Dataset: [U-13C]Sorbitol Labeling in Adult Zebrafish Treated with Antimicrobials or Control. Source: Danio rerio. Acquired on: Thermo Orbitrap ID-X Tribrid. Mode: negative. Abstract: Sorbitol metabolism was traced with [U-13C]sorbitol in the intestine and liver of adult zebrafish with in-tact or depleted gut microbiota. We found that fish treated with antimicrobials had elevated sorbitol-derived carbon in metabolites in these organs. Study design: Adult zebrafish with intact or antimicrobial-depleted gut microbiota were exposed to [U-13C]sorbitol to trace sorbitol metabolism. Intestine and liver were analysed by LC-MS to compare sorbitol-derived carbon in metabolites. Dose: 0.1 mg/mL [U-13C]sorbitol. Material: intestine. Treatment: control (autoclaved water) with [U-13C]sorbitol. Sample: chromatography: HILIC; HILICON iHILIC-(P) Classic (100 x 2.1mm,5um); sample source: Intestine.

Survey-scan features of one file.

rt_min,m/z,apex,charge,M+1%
1.33,400.217,1.1e4,-,-
1.33,255.243,1.0e4,-,-
1.33,865.501,1.0e4,-,-
1.33,879.595,9.3e3,-,-
1.33,327.262,8.4e3,-,-
1.34,211.134,2.0e4,-,-
1.34,305.240,1.7e4,-,-
1.34,889.579,1.2e4,-,-
1.34,850.596,1.2e4,1,65
1.34,404.247,1.0e4,-,-
1.34,269.212,9.7e3,-,-
1.34,876.611,5.1e3,-,-
1.35,326.143,1.1e5,1,18
1.35,838.560,7.0e4,1,50
1.35,790.539,6.7e4,1,47
1.35,213.186,6.4e4,1,15
1.35,328.158,5.6e4,1,29
1.35,842.590,3.3e4,1,50
1.35,376.216,2.8e4,-,-
1.35,555.273,2.7e4,-,-
1.35,841.579,1.6e4,-,-
1.35,766.539,1.5e4,-,-
1.35,772.529,1.4e4,1,67
1.35,767.542,1.3e4,-,-
1.35,225.186,1.3e4,-,-
1.35,525.289,1.2e4,-,-
1.35,814.560,1.1e4,1,45
1.35,307.155,1.0e4,-,-
1.35,850.560,8.2e3,-,-
1.35,749.532,7.6e3,-,-
1.35,314.143,6.5e3,-,-
1.35,494.258,6.5e3,-,-
1.35,174.956,4.6e3,-,-
1.36,762.508,1.5e5,1,42
1.36,834.529,9.5e4,1,55
1.36,817.579,5.7e4,-,-
1.36,909.549,4.5e4,1,59
1.36,746.513,4.0e4,1,64
1.36,890.591,3.1e4,1,69
1.36,378.232,3.0e4,1,24
